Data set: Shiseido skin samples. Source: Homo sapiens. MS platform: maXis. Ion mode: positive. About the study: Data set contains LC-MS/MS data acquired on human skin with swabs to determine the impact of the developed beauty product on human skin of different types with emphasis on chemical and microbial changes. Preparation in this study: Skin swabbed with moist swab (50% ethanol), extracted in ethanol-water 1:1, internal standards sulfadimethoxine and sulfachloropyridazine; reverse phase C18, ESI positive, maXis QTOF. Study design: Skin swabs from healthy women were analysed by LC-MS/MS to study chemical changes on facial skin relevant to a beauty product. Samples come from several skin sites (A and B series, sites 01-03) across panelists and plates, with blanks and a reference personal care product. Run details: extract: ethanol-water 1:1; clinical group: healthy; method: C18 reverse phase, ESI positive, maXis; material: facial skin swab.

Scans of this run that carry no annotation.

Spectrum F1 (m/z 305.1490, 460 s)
186.938 : 1000; 239.123 : 739; 263.885 : 935; 283.138 : 315; 287.146 : 913; 289.240 : 870; 303.149 : 881

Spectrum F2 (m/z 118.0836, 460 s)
117.960 : 161; 118.088 : 1000

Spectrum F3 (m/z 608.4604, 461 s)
133.086 : 98; 239.152 : 45; 251.179 : 67; 265.256 : 58; 309.277 : 1000; 310.280 : 184; 311.286 : 100; 324.258 : 44; 512.285 : 43; 591.447 : 226; 592.448 : 72; 605.393 : 93; 606.390 : 99; 606.730 : 69

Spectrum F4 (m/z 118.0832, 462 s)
113.984 : 123; 118.086 : 1000

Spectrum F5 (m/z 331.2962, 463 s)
137.130 : 1000; 147.085 : 745; 255.224 : 582; 310.313 : 174; 314.291 : 653

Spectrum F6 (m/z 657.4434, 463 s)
149.143 : 725; 175.079 : 588; 179.004 : 702; 213.163 : 611; 283.260 : 572; 311.292 : 710; 335.221 : 565; 399.344 : 1000; 465.264 : 649; 612.678 : 588; 613.328 : 710; 637.471 : 595; 655.428 : 557; 655.897 : 779

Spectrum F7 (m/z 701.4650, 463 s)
177.102 : 457; 309.268 : 532; 310.283 : 630; 312.298 : 670; 346.947 : 457; 384.877 : 457; 453.125 : 393; 482.872 : 774; 494.393 : 491; 560.384 : 457; 615.421 : 491; 629.429 : 1000; 630.425 : 410; 699.484 : 555

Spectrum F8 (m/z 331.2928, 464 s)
77.003 : 410; 117.073 : 613; 133.081 : 406; 270.861 : 313; 313.289 : 1000; 329.183 : 281; 329.208 : 286

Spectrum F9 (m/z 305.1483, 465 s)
80.949 : 100; 163.906 : 88; 216.868 : 101; 219.140 : 55; 236.998 : 116; 238.906 : 184; 246.082 : 83; 256.863 : 74; 260.845 : 117; 269.913 : 147; 283.895 : 140; 286.953 : 101; 303.179 : 114; 305.152 : 1000

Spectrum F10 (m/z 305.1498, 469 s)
119.952 : 582; 177.168 : 820; 187.021 : 623; 192.937 : 558; 245.076 : 533; 251.221 : 98; 260.040 : 582; 260.891 : 451; 286.262 : 148; 288.141 : 279; 288.969 : 1000; 303.166 : 418

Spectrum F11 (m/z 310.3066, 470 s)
109.099 : 262; 125.139 : 271; 128.107 : 189; 133.107 : 156; 183.084 : 242; 212.207 : 131; 226.213 : 200; 258.862 : 149; 263.863 : 82; 267.045 : 133; 275.272 : 156; 289.058 : 105; 310.310 : 1000

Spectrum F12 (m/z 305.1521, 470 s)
107.965 : 99; 179.140 : 118; 227.160 : 21; 280.900 : 68; 305.156 : 1000

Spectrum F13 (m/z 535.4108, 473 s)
180.915 : 125; 189.109 : 128; 286.821 : 105; 297.280 : 307; 298.280 : 105; 300.872 : 107; 311.294 : 1000; 312.299 : 118; 331.335 : 98; 345.154 : 123; 449.920 : 105; 484.031 : 127; 491.307 : 102; 497.392 : 99

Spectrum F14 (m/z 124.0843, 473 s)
123.093 : 115; 123.152 : 51; 124.041 : 182; 124.086 : 1000

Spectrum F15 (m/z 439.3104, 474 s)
95.045 : 273; 160.914 : 169; 214.075 : 78; 227.199 : 210; 287.190 : 164; 345.240 : 109; 386.784 : 171; 398.001 : 75; 404.983 : 47; 423.271 : 122; 439.317 : 1000

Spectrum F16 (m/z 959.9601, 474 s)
133.093 : 806; 283.264 : 864; 311.302 : 622; 320.968 : 660; 358.119 : 602; 382.319 : 893; 382.757 : 592; 399.299 : 835; 509.375 : 777; 531.375 : 767; 714.984 : 980; 814.631 : 932; 924.396 : 1000; 959.974 : 728

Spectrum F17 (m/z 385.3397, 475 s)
82.945 : 445; 121.099 : 315; 159.119 : 425; 161.131 : 921; 177.090 : 335; 177.127 : 398; 201.160 : 374; 213.147 : 401; 213.166 : 543; 219.170 : 323; 227.170 : 311; 363.992 : 311; 367.333 : 1000; 368.335 : 618

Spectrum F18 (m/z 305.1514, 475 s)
123.119 : 681; 205.882 : 681; 263.183 : 637; 263.882 : 1000

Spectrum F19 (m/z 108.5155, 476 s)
99.511 : 1000; 108.515 : 925

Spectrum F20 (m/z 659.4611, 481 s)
109.097 : 891; 133.082 : 861; 185.074 : 762; 187.140 : 831; 213.009 : 821; 233.174 : 663; 279.128 : 782; 284.791 : 920; 285.217 : 891; 295.080 : 693; 312.301 : 920; 358.171 : 851; 373.200 : 742; 496.743 : 1000

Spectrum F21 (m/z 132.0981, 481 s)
86.101 : 332; 104.050 : 323; 109.020 : 229; 115.969 : 238; 132.099 : 1000

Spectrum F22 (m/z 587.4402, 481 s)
193.091 : 179; 277.137 : 202; 283.249 : 91; 287.204 : 127; 320.135 : 78; 394.958 : 94; 418.395 : 132; 495.034 : 98; 543.416 : 91; 553.531 : 77; 584.421 : 181; 584.537 : 164; 585.407 : 242; 587.448 : 1000

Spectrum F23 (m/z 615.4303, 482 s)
183.131 : 447; 187.146 : 788; 233.122 : 487; 289.165 : 593; 302.172 : 617; 387.292 : 520; 500.873 : 561; 524.838 : 707; 539.309 : 739; 572.530 : 674; 594.483 : 666; 613.425 : 1000; 613.480 : 439; 613.562 : 748

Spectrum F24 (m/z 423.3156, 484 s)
162.914 : 767; 252.892 : 1000; 284.817 : 670; 316.914 : 612; 379.167 : 447; 397.189 : 447; 421.307 : 408; 421.349 : 447

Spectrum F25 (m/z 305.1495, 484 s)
82.944 : 920; 144.041 : 1000; 240.254 : 286; 252.836 : 607; 264.907 : 821; 282.927 : 634; 286.286 : 527; 287.074 : 955; 303.141 : 625

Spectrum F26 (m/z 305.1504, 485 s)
90.976 : 88; 234.889 : 18; 262.832 : 28; 279.915 : 33; 286.277 : 86; 305.154 : 1000

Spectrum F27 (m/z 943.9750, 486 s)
272.206 : 686; 310.829 : 762; 391.312 : 1000; 394.309 : 571; 468.378 : 562; 490.062 : 524; 522.688 : 514; 554.599 : 533; 572.617 : 571; 629.700 : 914; 654.658 : 733; 666.474 : 676; 824.463 : 600; 878.331 : 619

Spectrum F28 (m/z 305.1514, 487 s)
230.098 : 130; 234.910 : 149; 240.865 : 61; 279.902 : 98; 305.154 : 1000

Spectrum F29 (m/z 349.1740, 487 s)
281.120 : 299; 312.814 : 406; 331.303 : 1000; 331.916 : 313; 332.300 : 268; 347.145 : 230

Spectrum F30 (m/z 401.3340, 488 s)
95.084 : 425; 145.102 : 380; 147.118 : 218; 173.125 : 224; 185.132 : 257; 199.148 : 228; 201.126 : 349; 210.142 : 224; 245.184 : 349; 283.245 : 230; 353.288 : 240; 365.322 : 448; 383.327 : 1000; 384.335 : 318
